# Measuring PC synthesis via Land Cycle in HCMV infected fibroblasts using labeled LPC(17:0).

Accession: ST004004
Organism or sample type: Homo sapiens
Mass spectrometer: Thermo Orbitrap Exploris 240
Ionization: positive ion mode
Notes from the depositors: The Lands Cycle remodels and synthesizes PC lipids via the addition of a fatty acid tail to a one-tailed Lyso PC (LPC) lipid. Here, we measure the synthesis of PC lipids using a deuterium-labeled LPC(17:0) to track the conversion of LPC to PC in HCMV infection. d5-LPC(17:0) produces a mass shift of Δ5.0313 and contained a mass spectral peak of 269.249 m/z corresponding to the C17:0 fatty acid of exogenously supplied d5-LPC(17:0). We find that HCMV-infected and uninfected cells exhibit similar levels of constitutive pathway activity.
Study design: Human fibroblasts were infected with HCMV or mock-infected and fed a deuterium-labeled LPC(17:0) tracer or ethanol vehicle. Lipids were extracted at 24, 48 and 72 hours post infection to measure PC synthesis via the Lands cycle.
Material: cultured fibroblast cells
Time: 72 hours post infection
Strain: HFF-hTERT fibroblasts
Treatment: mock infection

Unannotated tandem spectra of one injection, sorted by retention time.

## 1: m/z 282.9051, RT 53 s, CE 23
<mz>228.9591 228.9746 189.1568 101.0412 173.1426 73.0816</mz>
<rel>100.0 73.9 37.5 36.6 34.3 34.2</rel>

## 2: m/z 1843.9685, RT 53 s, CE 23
<mz>202.0894 512.0304 504.7991 673.3533 342.9221 1561.5692 511.8570</mz>
<rel>100.0 64.5 60.4 58.7 57.2 56.8 54.7</rel>

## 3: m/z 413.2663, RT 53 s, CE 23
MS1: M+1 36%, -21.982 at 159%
<mz>413.2658 181.1598 103.9899 96.9591 117.8674 120.1510 141.0069</mz>
<rel>100.0 15.2 14.6 13.0 12.6 11.9 11.8</rel>

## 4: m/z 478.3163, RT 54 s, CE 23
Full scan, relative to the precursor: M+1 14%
<mz>149.1269 74.0170 293.7945 378.9391 301.3553 284.0662</mz>
<rel>100.0 85.3 85.1 84.2 82.3 77.1</rel>

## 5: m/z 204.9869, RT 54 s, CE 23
<mz>204.9869 114.8966 102.9128</mz>
<rel>100.0 13.0 10.1</rel>

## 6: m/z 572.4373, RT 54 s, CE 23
<mz>202.0894 484.9029 92.0757 346.8089 147.8256 88.9787</mz>
<rel>100.0 62.2 52.8 48.5 47.5 45.3</rel>

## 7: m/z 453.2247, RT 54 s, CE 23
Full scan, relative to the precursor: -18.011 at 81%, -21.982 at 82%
<mz>453.2229 62.0343 353.4075 239.2840 85.9900 448.3177</mz>
<rel>100.0 19.6 19.4 17.8 17.7 17.1</rel>

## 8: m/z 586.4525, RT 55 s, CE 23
<mz>228.9669 317.9287 556.1058 530.3962 543.8381 329.1132 468.2614 500.6910 503.0129 84.0192 279.2357</mz>
<rel>100.0 50.4 46.3 46.2 44.5 44.2 44.1 43.5 43.1 42.7 41.7</rel>

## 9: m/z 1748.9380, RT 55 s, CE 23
<mz>217.3079 1049.8490 248.6263 1206.1776 552.6595 206.1742 174.8563 342.7878</mz>
<rel>100.0 96.1 94.1 91.4 83.4 78.7 74.3 74.2</rel>

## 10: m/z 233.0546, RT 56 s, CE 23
<mz>233.0542 88.9782 151.0677 141.1731 144.1411 132.8843</mz>
<rel>100.0 15.7 13.5 13.4 12.7 12.3</rel>

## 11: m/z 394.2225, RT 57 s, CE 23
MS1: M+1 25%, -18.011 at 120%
<mz>355.2510 102.0825 228.9742 362.4282</mz>
<rel>100.0 77.6 76.5 72.9</rel>

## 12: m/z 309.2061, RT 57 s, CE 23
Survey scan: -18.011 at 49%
<mz>58.7561 127.7554 122.8019 80.5269 57.9849 68.9613 183.1334 211.3989 288.4735 61.8453 256.3649 305.4322 50.6119</mz>
<rel>100.0 93.6 91.8 86.7 85.6 84.2 83.5 80.1 80.1 77.6 76.5 75.2 73.7</rel>

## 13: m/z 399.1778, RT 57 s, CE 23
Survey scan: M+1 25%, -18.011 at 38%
<mz>399.1776 228.9601 228.9754 241.1029 297.7886</mz>
<rel>100.0 5.6 2.6 2.0 1.9</rel>

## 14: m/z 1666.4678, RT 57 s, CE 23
<mz>958.5900 1082.8097 216.2418 315.8737 1351.9180 220.4184 225.9082 200.2072 525.8916</mz>
<rel>100.0 96.8 93.4 90.4 90.0 88.8 83.7 83.6 81.7</rel>

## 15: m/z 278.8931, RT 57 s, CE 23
<mz>123.1278 102.8981 236.2534 190.0925 157.8932</mz>
<rel>100.0 93.8 92.9 88.6 88.5</rel>

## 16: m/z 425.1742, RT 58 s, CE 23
<mz>425.1754 69.0275 401.7260 256.8360 229.7814 392.1169 89.8739</mz>
<rel>100.0 23.3 22.6 21.8 21.1 20.7 19.4</rel>

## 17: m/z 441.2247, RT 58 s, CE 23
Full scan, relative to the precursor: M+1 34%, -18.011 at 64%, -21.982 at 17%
<mz>441.2248 228.9622 202.0894 392.7454 228.9751 257.0833 247.0949 419.4404 56.9259 208.9281</mz>
<rel>100.0 7.7 6.5 4.6 3.6 3.6 3.5 3.4 3.3 3.2</rel>

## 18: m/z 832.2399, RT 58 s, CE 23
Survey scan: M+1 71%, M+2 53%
<mz>355.0694 299.0623 429.0886 415.0366 239.0953 281.0515 359.0308 88.9781 228.9677 136.1545 295.1022 140.1712 634.1215 354.8276</mz>
<rel>100.0 29.0 18.9 16.5 12.5 11.0 9.9 9.6 9.6 9.4 9.0 8.2 8.1 7.7</rel>

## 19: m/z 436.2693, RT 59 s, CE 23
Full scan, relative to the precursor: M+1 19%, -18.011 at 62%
<mz>330.9003 119.6581 116.4212 97.3481 51.1750 68.7769 101.9499 179.6890 176.4326 80.4607</mz>
<rel>100.0 93.0 89.6 83.5 82.1 81.7 80.0 79.7 77.0 76.2</rel>

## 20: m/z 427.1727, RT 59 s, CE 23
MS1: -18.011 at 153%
<mz>427.1717 202.0895 232.1604 262.9376</mz>
<rel>100.0 31.6 18.8 17.1</rel>

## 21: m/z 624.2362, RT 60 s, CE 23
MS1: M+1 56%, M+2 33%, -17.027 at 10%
<mz>228.9718 469.0912 340.3850 313.9944 558.3750 152.0826 186.0438 538.7557 428.2990 117.9610 116.8460</mz>
<rel>100.0 87.9 87.6 86.3 85.4 84.9 80.8 79.3 77.4 72.9 71.2</rel>

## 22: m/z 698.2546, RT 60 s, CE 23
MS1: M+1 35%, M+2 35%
<mz>463.4673 84.9094 506.5990 388.6897 352.2967 400.3553 310.8655 88.0285</mz>
<rel>100.0 99.6 96.4 92.9 92.6 86.2 83.2 79.4</rel>

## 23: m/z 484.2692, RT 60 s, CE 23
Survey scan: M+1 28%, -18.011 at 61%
<mz>484.2750 168.0178 479.9411 119.8692 209.0327 191.2052 76.0098</mz>
<rel>100.0 25.2 24.6 23.9 23.4 22.7 22.2</rel>

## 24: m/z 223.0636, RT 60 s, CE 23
<mz>223.0638 51.0172 60.0177 64.9967 58.0459</mz>
<rel>100.0 17.3 15.1 14.6 14.0</rel>

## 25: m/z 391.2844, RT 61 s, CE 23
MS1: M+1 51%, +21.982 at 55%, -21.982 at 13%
<mz>295.1583 59.0033 254.9586 193.9353</mz>
<rel>100.0 86.9 83.8 81.3</rel>

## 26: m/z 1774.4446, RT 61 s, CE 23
<mz>202.0893 1762.4462 730.6020 1324.1562 905.3572 391.8116 900.1260 423.5903 436.4438 213.6534 151.1524 459.8901 420.0806</mz>
<rel>100.0 68.9 60.8 59.9 59.1 58.1 57.8 56.9 55.8 54.5 53.3 52.5 51.4</rel>

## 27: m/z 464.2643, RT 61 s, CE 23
<mz>228.9663 130.1516 55.0413 105.0689 99.0712</mz>
<rel>100.0 97.4 91.2 89.6 83.0</rel>

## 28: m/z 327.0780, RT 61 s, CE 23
<mz>202.0775 327.0771 203.0810 50.0648 256.8715 120.0230 303.7830 80.8912 289.9063 102.9476 267.0394 64.9152 84.0132</mz>
<rel>100.0 81.8 22.2 17.5 16.5 16.1 15.2 15.1 15.1 14.2 14.0 13.8 13.8</rel>

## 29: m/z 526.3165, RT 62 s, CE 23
<mz>202.0775 228.9667 180.8009 517.0337 89.0993 363.8985</mz>
<rel>100.0 20.5 16.3 16.0 15.6 14.8</rel>

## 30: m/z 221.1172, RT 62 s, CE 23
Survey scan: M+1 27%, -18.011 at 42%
<mz>221.1174 202.0773 90.9768 89.0904 54.0508 78.9238 65.8830 83.9573</mz>
<rel>100.0 26.9 22.2 5.3 5.1 5.0 4.5 4.3</rel>
